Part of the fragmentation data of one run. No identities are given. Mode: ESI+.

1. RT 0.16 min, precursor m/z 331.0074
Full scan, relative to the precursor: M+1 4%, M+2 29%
65.9724: 22; 80.9487: 38; 96.9224: 50; 104.9928: 69; 189.8080: 30; 191.0404: 100; 226.8794: 38

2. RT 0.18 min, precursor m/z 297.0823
62.9825: 78; 74.9762: 17; 80.9485: 77; 96.9224: 41; 132.9869: 26; 181.0088: 42; 193.9924: 18; 266.9983: 26; 281.0488: 35; 283.0305: 100

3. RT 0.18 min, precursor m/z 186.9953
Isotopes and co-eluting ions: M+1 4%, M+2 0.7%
104.9927: 100

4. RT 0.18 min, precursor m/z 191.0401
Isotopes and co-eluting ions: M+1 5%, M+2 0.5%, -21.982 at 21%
62.9826: 3; 120.0032: 1; 173.0297: 15; 191.0402: 100

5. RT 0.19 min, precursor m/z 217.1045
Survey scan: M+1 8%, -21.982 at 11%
80.9485: 1; 96.9226: 1; 98.9194: 2; 134.0190: 1; 135.0029: 2; 176.0657: 1; 217.1047: 100

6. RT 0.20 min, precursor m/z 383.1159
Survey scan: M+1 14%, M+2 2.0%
62.9826: 8; 110.0770: 2; 149.0186: 3; 203.0526: 100; 210.1620: 2; 235.2831: 2; 258.7523: 2

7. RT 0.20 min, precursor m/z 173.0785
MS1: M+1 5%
61.9895: 1; 67.0549: 1; 86.0972: 2; 109.1009: 2; 173.0786: 100

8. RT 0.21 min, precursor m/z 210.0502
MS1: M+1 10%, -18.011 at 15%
107.8592: 8; 168.0562: 15; 192.0743: 8; 210.0501: 100

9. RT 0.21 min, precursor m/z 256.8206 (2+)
80.9485: 100; 82.9456: 35; 138.9066: 5; 140.9032: 5; 198.8625: 2

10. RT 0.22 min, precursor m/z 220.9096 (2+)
80.9485: 100; 104.9927: 8; 138.9066: 2

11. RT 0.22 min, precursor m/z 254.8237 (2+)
80.9485: 100; 104.9929: 3; 138.9065: 8; 196.8643: 2

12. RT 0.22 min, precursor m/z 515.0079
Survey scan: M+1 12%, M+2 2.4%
80.9486: 5; 82.9458: 2; 104.9927: 85; 128.9536: 31; 186.9953: 100; 194.9467: 1; 198.8605: 1; 268.9981: 42; 292.9594: 2; 477.8626: 1

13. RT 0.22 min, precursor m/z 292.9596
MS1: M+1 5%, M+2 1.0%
62.9826: 1; 128.9536: 100

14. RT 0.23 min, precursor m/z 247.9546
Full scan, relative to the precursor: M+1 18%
82.9456: 100; 104.9927: 37; 105.9963: 26; 151.8366: 4; 241.7612: 5

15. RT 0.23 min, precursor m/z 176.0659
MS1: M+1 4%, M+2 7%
62.9825: 10; 86.9937: 19; 134.0190: 100; 135.0029: 29; 158.0302: 17; 176.0656: 76

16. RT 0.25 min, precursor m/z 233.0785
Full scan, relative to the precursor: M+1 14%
57.9617: 9; 62.9825: 21; 68.0229: 10; 82.9454: 21; 125.9061: 10; 174.9961: 20; 191.0404: 17; 192.0434: 18; 192.0998: 31; 233.0788: 100

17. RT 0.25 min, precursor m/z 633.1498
80.9486: 37; 82.9456: 41; 104.9927: 78; 128.9536: 100; 186.9951: 65; 244.9539: 60; 246.9512: 60; 268.9974: 39; 292.9608: 13; 633.1461: 26

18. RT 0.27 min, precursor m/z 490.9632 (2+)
80.9485: 100; 82.9456: 19; 104.9928: 95; 128.9536: 23; 186.9953: 74; 196.8653: 14; 198.8622: 21; 244.9540: 31; 256.8209: 14; 268.9982: 19

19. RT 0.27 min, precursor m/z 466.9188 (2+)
80.9485: 97; 97.1780: 2; 104.9927: 100; 128.9534: 23; 162.9509: 12; 186.9954: 41; 220.9095: 6; 244.9539: 57; 268.9985: 6; 367.4991: 2

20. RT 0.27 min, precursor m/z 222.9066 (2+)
80.9486: 100; 82.9456: 95; 104.9927: 21; 140.9038: 3; 164.9204: 4; 225.0429: 14; 227.0219: 2

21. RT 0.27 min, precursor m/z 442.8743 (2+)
80.0671: 1; 80.9485: 100; 104.9927: 54; 128.9534: 10; 138.9070: 2; 162.9509: 10; 186.9954: 16; 220.9095: 17; 244.9540: 34; 388.2217: 2

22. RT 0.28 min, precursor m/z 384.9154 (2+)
80.9486: 100; 104.9927: 98; 128.9536: 11; 133.2580: 2; 162.9506: 10; 186.9954: 24; 191.0385: 2; 244.9534: 11; 258.8778: 2; 310.7324: 2

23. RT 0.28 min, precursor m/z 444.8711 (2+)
80.9486: 100; 82.9456: 49; 96.9222: 10; 104.9927: 88; 128.9535: 21; 162.9509: 13; 186.9953: 21; 222.9065: 15; 244.9540: 36; 246.9514: 15

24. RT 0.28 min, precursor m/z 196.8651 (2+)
80.9485: 100

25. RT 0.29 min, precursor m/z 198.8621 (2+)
80.9485: 100; 82.9456: 50

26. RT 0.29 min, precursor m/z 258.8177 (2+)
80.9485: 100; 82.9456: 100; 138.9064: 3; 140.9035: 12; 142.9008: 2; 154.9690: 4; 198.8631: 1

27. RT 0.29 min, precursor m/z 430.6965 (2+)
80.9486: 100; 82.9455: 17; 98.9199: 2; 138.9063: 13; 140.9034: 6; 196.8650: 20; 198.8620: 13; 203.0247: 1; 254.8236: 5; 256.8211: 10

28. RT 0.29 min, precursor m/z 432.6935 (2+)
80.9485: 55; 82.9456: 21; 104.9927: 100; 128.9537: 11; 138.9066: 6; 140.9037: 6; 186.9953: 67; 196.8658: 6; 198.8621: 13; 268.9984: 6

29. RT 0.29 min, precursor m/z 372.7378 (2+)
80.9485: 100; 82.9456: 19; 91.0580: 8; 138.9065: 21; 140.9035: 11; 196.8647: 14; 198.8619: 15; 256.8213: 3; 287.0054: 3; 357.0669: 2

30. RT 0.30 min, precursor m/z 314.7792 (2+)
62.9828: 2; 67.5390: 1; 80.9486: 100; 82.9455: 23; 138.9067: 5; 140.9034: 5; 184.0898: 1; 196.8651: 3; 198.8624: 5; 204.3386: 1

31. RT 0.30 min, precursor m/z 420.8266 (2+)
80.9485: 100; 82.9456: 37; 104.9927: 45; 128.9532: 13; 162.9510: 7; 186.9955: 5; 198.8622: 6; 220.9096: 19; 222.9065: 17; 244.9533: 11

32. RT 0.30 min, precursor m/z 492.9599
80.9485: 44; 82.9456: 67; 96.9222: 12; 104.9927: 100; 128.9537: 56; 186.9955: 76; 198.8621: 10; 246.9505: 36; 258.8179: 7; 268.9989: 21

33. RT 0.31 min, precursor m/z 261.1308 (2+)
62.9826: 22; 80.9485: 8; 82.9456: 13; 96.9223: 68; 120.9665: 4; 120.9875: 1; 140.9037: 1; 142.9002: 1; 261.1310: 100

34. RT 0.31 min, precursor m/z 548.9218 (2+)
80.9486: 81; 82.9455: 8; 104.9927: 100; 128.9536: 50; 162.9512: 10; 186.9953: 67; 196.8652: 5; 244.9538: 79; 256.8198: 6; 268.9990: 22

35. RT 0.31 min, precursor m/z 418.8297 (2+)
62.9826: 3; 80.9486: 100; 104.9928: 32; 128.9539: 11; 138.9066: 7; 162.9512: 5; 186.9955: 4; 196.8654: 5; 220.9095: 25; 244.9540: 10

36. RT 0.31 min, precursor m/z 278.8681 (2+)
62.9826: 3; 80.9485: 100; 104.9928: 9; 114.8933: 2; 138.9065: 4; 220.9088: 2

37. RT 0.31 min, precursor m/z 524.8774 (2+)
80.9486: 100; 104.9927: 98; 128.9537: 58; 162.9510: 11; 186.9953: 45; 220.9103: 17; 244.9539: 85; 268.9971: 11; 310.2385: 4; 347.2614: 4

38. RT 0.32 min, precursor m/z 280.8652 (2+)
62.9826: 3; 80.9486: 100; 82.9456: 43; 104.9927: 16; 140.9035: 4; 154.9684: 2; 158.0298: 3; 164.9203: 2; 212.9724: 4; 299.0613: 3

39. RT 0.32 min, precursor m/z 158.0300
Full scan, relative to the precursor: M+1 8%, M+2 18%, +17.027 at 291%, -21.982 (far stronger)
62.0659: 27; 71.8983: 32; 79.1044: 25; 158.0303: 100

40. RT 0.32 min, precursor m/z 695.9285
104.9929: 100; 128.9542: 48; 130.0649: 37; 152.1296: 38; 268.9971: 55; 409.8557: 38; 426.1642: 43; 433.3814: 36; 664.9278: 38

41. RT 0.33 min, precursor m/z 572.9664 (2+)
80.9485: 43; 104.9927: 96; 128.9536: 58; 162.9509: 6; 186.9953: 100; 224.5902: 2; 244.9539: 58; 268.9983: 51; 292.9592: 5; 350.8337: 2

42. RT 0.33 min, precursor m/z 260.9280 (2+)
62.9826: 25; 80.9485: 5; 82.9456: 8; 96.9223: 100; 104.9926: 1; 120.9662: 6; 202.9420: 1

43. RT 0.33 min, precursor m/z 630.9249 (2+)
80.9486: 52; 104.9927: 69; 128.9536: 63; 186.9954: 55; 191.0403: 6; 220.9097: 6; 244.9540: 100; 268.9153: 8; 268.9978: 39; 292.9590: 10

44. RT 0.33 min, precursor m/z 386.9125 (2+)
80.9485: 57; 82.9456: 52; 104.9927: 100; 128.9536: 39; 162.9510: 4; 164.9484: 5; 186.9950: 21; 244.9544: 5; 246.9506: 7; 358.7827: 3

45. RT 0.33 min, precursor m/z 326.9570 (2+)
62.9827: 6; 64.3121: 2; 80.9486: 100; 104.9927: 97; 126.8943: 2; 128.9536: 82; 162.9508: 12; 163.0343: 3; 186.9953: 15; 244.9539: 8

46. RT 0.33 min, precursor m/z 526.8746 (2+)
80.9486: 69; 82.9457: 32; 104.9927: 87; 128.9537: 100; 162.9511: 11; 186.9953: 39; 222.9069: 12; 244.9538: 53; 246.9507: 24; 268.9989: 7

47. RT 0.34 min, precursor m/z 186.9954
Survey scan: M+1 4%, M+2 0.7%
104.9927: 100

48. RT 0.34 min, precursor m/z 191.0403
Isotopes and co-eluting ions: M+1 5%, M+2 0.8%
62.9826: 2; 149.0234: 1; 167.0553: 1; 173.0297: 13; 191.0402: 100

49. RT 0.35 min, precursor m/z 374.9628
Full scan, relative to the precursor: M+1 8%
80.9485: 2; 128.9537: 100; 158.0303: 1; 292.9599: 1

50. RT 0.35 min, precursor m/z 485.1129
62.9826: 28; 96.9223: 45; 98.9194: 58; 104.9928: 22; 120.9665: 21; 128.9536: 70; 144.9274: 32; 144.9845: 13; 226.9874: 12; 485.1136: 100

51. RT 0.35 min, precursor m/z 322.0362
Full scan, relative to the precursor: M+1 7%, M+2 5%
53.9971: 3; 62.8909: 4; 104.9924: 4; 114.9778: 4; 127.9749: 4; 128.9534: 5; 158.0303: 100; 299.0635: 8

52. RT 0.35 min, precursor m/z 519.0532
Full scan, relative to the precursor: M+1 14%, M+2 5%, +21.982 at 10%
96.9225: 12; 128.9536: 48; 137.8786: 7; 191.0404: 100; 191.0773: 14; 213.0224: 8; 231.0329: 15; 295.0254: 24; 453.1176: 8; 466.8861: 8

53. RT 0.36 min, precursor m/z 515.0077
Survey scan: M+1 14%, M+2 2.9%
104.9927: 87; 128.9536: 29; 186.9953: 100; 268.9983: 40; 292.9586: 2

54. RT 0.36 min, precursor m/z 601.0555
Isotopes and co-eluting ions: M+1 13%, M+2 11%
74.9721: 13; 117.0325: 13; 128.9538: 67; 191.0400: 100; 191.0761: 27; 213.0223: 16; 295.0254: 56; 296.0344: 12; 328.1473: 14; 491.6728: 13

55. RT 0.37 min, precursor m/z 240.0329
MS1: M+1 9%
54.9201: 6; 80.9485: 16; 86.0111: 6; 158.0300: 100; 197.9574: 7; 207.0277: 7; 208.1311: 27

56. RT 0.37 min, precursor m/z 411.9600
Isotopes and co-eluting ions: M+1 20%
60.0742: 18; 82.9458: 30; 91.0814: 18; 104.9930: 100; 128.9537: 45; 132.9903: 18; 248.0056: 25; 277.0409: 21; 319.6780: 24

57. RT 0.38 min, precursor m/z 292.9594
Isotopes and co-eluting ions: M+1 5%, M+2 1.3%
128.9536: 100

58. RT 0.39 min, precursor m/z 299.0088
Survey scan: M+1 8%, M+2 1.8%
62.9826: 5; 66.0155: 2; 104.9928: 5; 110.0547: 2; 128.9540: 3; 135.0029: 100; 190.0410: 2; 260.0915: 2

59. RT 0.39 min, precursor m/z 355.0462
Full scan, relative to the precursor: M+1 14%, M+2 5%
62.9824: 5; 73.0473: 5; 91.0579: 17; 128.9532: 18; 191.0403: 100; 191.0761: 33; 213.0228: 5; 231.0328: 7; 285.0094: 8; 317.0834: 5

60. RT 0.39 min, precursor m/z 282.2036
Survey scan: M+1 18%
89.0573: 10; 193.8507: 11; 200.0408: 14; 250.1774: 100; 266.0510: 10; 280.1568: 10; 282.2050: 24

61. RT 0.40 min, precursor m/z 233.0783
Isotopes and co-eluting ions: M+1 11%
59.9799: 9; 192.0991: 19; 233.0785: 100

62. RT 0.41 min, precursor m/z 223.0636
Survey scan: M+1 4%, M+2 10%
73.0476: 4; 80.9486: 40; 82.9456: 43; 91.0579: 7; 104.9928: 15; 114.9944: 3; 182.0790: 4; 207.0331: 13; 218.2471: 3; 223.0636: 100

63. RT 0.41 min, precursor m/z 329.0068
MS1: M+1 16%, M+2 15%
78.9563: 8; 82.9457: 6; 98.9848: 3; 104.9927: 100; 124.8293: 2; 128.9538: 29; 164.9208: 2; 178.8551: 2; 186.9951: 3; 247.0031: 11

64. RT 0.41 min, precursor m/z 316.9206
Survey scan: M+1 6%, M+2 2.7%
90.2198: 2; 91.0264: 2; 128.9537: 100; 143.3963: 3; 234.9187: 19; 237.5854: 3

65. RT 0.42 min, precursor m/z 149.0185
62.9826: 100; 105.0338: 74; 121.0294: 15

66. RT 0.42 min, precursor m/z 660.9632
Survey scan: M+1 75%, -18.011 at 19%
128.9534: 100; 199.2288: 50; 536.0302: 62; 562.0555: 61; 601.0881: 60; 631.9370: 56

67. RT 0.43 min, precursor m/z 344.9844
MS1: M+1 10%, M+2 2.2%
62.9826: 8; 78.9538: 5; 104.9927: 100; 123.9933: 5; 128.9535: 16; 262.9819: 21; 324.7499: 6

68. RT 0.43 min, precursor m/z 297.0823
62.0103: 21; 62.9825: 25; 91.0579: 26; 266.9993: 28; 281.0530: 47; 283.0298: 100

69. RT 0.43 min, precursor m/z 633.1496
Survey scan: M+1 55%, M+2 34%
128.9534: 100; 557.3074: 59; 623.7695: 59; 633.1497: 66

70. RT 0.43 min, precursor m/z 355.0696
91.0579: 69; 128.9540: 29; 191.0405: 100; 191.0766: 70; 192.9911: 14; 209.0790: 12; 285.0087: 22; 291.2996: 12; 344.0098: 13; 355.0713: 13

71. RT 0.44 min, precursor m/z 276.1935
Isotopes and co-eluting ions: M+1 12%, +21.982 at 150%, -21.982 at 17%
54.6114: 80; 55.2571: 73; 59.1707: 73; 65.8560: 87; 73.2944: 85; 106.7106: 94; 156.3791: 100; 159.0237: 94; 170.0711: 92; 263.2711: 87

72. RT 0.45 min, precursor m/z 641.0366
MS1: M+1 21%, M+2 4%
62.9827: 70; 104.9933: 39; 186.9955: 58; 207.8597: 33; 226.9879: 100; 268.9995: 52; 283.2296: 30; 348.0417: 32; 590.4590: 32

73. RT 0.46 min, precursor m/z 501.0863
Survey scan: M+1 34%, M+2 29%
84.8770: 23; 128.9538: 100; 181.1247: 28; 181.1892: 28

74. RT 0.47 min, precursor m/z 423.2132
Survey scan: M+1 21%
53.5881: 54; 54.4518: 53; 55.5122: 66; 56.2529: 57; 75.2913: 64; 89.6302: 61; 92.1614: 100; 94.0128: 66; 128.9533: 72; 204.0237: 76

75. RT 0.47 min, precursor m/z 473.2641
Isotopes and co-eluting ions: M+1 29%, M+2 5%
59.0613: 100

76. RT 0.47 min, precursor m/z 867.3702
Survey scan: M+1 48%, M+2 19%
89.0941: 3; 107.0610: 3; 128.9539: 5; 152.8965: 3; 189.0861: 4; 291.8198: 4; 292.9597: 6; 453.1674: 100; 839.0995: 5

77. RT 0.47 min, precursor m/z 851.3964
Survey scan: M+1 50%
90.1236: 2; 90.8653: 2; 172.2007: 3; 177.8896: 2; 437.1933: 100; 545.1932: 2; 621.9431: 3

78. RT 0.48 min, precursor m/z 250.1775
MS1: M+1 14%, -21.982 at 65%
92.9313: 19; 136.0965: 16; 191.0159: 18; 229.0007: 21; 250.1769: 100

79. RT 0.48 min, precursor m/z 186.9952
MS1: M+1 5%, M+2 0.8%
104.9928: 100

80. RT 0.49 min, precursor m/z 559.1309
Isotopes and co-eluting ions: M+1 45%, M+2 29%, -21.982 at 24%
62.9825: 48; 65.0975: 19; 104.9926: 26; 144.9845: 38; 192.8559: 27; 226.9888: 61; 383.2707: 21; 398.7676: 22; 559.1270: 100

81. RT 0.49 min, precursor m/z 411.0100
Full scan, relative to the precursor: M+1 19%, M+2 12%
58.9507: 7; 83.9926: 7; 87.9012: 7; 104.9927: 100; 106.9810: 7; 128.9545: 10; 186.9947: 14; 247.0042: 53; 256.2654: 11; 258.9291: 8

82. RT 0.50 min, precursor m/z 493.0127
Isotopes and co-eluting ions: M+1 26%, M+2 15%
104.9928: 100; 118.8900: 9; 128.9536: 15; 177.1836: 10; 186.9949: 27; 247.0045: 57; 296.2329: 9; 329.0075: 12; 386.8306: 10; 401.0266: 11

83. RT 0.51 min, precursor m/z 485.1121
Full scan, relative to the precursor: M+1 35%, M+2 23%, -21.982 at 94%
81.7941: 24; 94.1160: 27; 95.3168: 25; 128.4634: 24; 137.5412: 27; 411.5417: 28; 475.6933: 30; 485.1124: 100

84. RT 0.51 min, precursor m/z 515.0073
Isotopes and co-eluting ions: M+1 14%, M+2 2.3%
79.0561: 2; 97.9629: 2; 104.9928: 84; 128.9537: 6; 147.0339: 2; 186.9954: 100; 268.9984: 38; 394.0730: 2; 412.6695: 2; 464.2841: 2

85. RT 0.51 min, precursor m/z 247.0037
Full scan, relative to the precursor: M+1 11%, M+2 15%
74.8923: 2; 82.9455: 21; 104.9927: 100; 124.0875: 3; 198.1610: 3

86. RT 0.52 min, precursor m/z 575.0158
77.9899: 20; 104.9928: 74; 129.1192: 24; 247.0043: 100; 319.3161: 25; 329.0075: 56; 438.4675: 23; 544.4513: 31

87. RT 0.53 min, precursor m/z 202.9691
62.9826: 13; 101.0089: 7; 119.0193: 100; 120.9668: 10; 137.0297: 85; 161.0658: 24; 179.0768: 19

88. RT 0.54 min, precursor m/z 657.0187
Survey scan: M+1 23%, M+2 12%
103.8781: 33; 104.9927: 65; 155.1752: 30; 247.0050: 100; 269.2196: 27; 271.0802: 28; 297.2649: 30; 307.3622: 31

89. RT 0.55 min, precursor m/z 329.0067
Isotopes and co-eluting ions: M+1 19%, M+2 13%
52.0723: 2; 104.9927: 100; 241.1129: 3; 247.0038: 17

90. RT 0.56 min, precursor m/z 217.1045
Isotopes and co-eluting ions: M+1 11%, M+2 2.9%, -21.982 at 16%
53.0959: 7; 64.1640: 9; 83.2702: 9; 100.9854: 12; 106.6552: 9; 115.5622: 11; 166.9365: 9; 217.1048: 100

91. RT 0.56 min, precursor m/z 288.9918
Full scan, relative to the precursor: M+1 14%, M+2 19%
64.9782: 81; 104.9925: 100; 145.8501: 23; 160.8385: 21; 170.1218: 25; 206.9894: 31

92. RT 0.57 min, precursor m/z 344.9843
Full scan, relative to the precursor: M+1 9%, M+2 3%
65.8117: 4; 70.8863: 4; 89.3650: 4; 93.6540: 4; 94.6889: 4; 104.9927: 100; 106.3663: 4; 262.9817: 21; 275.4605: 5

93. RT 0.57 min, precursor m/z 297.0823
71.9608: 21; 90.0058: 23; 91.0581: 32; 92.9812: 21; 190.1457: 21; 281.0522: 36; 283.0301: 100

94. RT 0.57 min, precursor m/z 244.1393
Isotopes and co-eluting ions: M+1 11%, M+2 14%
62.9765: 4; 101.0093: 8; 119.0191: 100; 137.0295: 70; 142.0350: 72; 160.0457: 21; 161.0658: 84; 179.0763: 74; 184.0830: 6

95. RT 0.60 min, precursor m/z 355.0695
91.0579: 100; 128.9541: 18; 213.2405: 15; 268.9780: 20; 285.0102: 42; 285.7909: 16; 355.0657: 24

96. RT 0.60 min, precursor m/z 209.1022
56.8973: 6; 64.0661: 7; 135.0805: 44; 149.0238: 16; 149.0448: 13; 164.1347: 6; 167.0555: 100

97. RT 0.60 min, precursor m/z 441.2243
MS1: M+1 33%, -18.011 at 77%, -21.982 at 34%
61.5233: 64; 65.0670: 68; 95.8337: 65; 145.3873: 67; 151.7951: 72; 264.4972: 76; 393.6175: 77; 441.2213: 100

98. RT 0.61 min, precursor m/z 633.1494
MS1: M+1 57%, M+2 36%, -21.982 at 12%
135.9271: 80; 195.8433: 82; 259.1182: 81; 272.9008: 85; 365.4332: 81; 380.3651: 93; 397.3129: 82; 439.5323: 85; 584.3365: 85; 633.1522: 100

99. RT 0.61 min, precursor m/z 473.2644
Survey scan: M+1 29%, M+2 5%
59.0613: 100

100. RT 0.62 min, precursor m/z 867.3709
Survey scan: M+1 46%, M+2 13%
76.0239: 65; 128.9535: 83; 170.2218: 78; 354.7144: 79; 779.7605: 100

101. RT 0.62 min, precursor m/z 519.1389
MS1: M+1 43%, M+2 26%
63.0287: 60; 66.0788: 63; 113.8804: 63; 121.9002: 65; 251.1171: 71; 299.0608: 100; 458.2781: 70

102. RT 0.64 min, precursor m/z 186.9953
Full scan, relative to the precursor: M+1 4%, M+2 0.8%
104.9927: 100

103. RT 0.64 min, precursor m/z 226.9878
62.9826: 100; 96.0589: 5; 121.0165: 20; 139.0269: 15; 144.0321: 28; 144.9845: 7; 162.0434: 18; 163.0635: 10; 167.0554: 6; 181.0744: 9

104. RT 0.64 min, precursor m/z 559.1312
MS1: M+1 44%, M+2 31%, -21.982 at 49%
167.0321: 59; 391.3945: 61; 436.4954: 65; 498.2852: 69; 559.1262: 100

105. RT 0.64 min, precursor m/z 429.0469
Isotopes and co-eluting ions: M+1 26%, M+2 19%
91.0581: 100; 166.9267: 48; 205.9593: 52; 241.0277: 56; 359.0272: 76

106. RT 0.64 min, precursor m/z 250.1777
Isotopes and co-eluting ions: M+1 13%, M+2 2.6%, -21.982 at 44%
51.5732: 31; 83.6806: 33; 86.6896: 33; 92.1619: 32; 97.8478: 31; 130.2661: 30; 170.2030: 31; 183.3432: 34; 247.0131: 42; 250.1786: 100

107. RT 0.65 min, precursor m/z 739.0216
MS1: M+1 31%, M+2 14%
156.8370: 71; 180.8219: 65; 220.2447: 70; 285.2200: 75; 321.2336: 100; 325.1985: 81; 346.7908: 90; 591.0903: 81

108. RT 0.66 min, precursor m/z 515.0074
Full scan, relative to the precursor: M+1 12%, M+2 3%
104.9927: 86; 179.0313: 7; 186.9954: 100; 268.9984: 40; 495.1094: 8

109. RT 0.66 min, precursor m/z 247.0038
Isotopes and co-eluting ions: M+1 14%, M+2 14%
53.2732: 3; 55.0242: 2; 58.3910: 2; 82.9457: 5; 97.7245: 3; 104.9927: 100; 125.7108: 3; 168.6488: 3; 185.4926: 3; 198.5972: 4

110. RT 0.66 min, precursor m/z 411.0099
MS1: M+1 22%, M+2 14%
50.2636: 8; 55.3494: 9; 79.4941: 9; 86.4394: 9; 92.1559: 13; 104.9928: 100; 157.3487: 9; 168.4894: 12; 231.8402: 9; 247.0036: 67

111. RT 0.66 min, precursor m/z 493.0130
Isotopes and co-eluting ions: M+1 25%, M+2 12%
73.9899: 12; 80.0379: 11; 98.9244: 11; 104.9928: 100; 118.9490: 12; 186.9955: 19; 196.1829: 12; 247.0040: 74; 302.1604: 14; 329.0072: 16

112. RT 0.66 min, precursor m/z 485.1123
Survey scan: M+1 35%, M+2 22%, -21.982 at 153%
55.0524: 33; 69.0920: 32; 83.0588: 34; 98.0729: 40; 204.8197: 45; 228.7976: 41; 368.7247: 41; 439.2344: 46; 485.1112: 100

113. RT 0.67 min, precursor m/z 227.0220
62.9826: 100; 103.8709: 6; 121.0165: 18; 139.0273: 16; 144.0321: 36; 144.9851: 9; 152.9212: 7; 162.0431: 19; 163.0637: 15; 181.0744: 12

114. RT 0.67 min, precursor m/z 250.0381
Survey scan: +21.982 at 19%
65.9623: 70; 80.9936: 70; 138.8573: 65; 227.0213: 100

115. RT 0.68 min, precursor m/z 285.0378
62.9825: 61; 120.9665: 34; 134.1292: 10; 137.0006: 21; 180.9622: 11; 225.0428: 100; 225.0619: 21; 227.0209: 19; 227.0402: 65; 285.0381: 27

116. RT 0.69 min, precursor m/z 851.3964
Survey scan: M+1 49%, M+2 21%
67.9318: 22; 91.0179: 26; 111.0066: 25; 121.1198: 30; 126.8321: 27; 148.9822: 24; 233.2291: 26; 400.1747: 32; 437.1913: 100; 699.2263: 29

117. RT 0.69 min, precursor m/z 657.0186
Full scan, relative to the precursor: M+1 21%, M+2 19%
60.9006: 57; 83.0227: 65; 104.9928: 100; 116.1086: 86; 179.0319: 69; 237.9900: 77; 456.5259: 71

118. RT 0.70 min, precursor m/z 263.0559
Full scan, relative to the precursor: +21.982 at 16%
104.9390: 9; 104.9928: 90; 119.0191: 57; 122.8660: 10; 137.0295: 39; 149.1921: 11; 161.0658: 82; 179.0766: 64; 225.0808: 10; 263.0563: 100

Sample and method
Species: Homo sapiens
Instrument: Thermo Scientific Q Exactive Orbitrap
Treatment: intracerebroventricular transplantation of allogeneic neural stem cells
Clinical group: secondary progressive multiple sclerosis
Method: lipidomics positive mode
Time: run-in end (before transplantation)
Material: cerebrospinal fluid
This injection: time group: REND
Study: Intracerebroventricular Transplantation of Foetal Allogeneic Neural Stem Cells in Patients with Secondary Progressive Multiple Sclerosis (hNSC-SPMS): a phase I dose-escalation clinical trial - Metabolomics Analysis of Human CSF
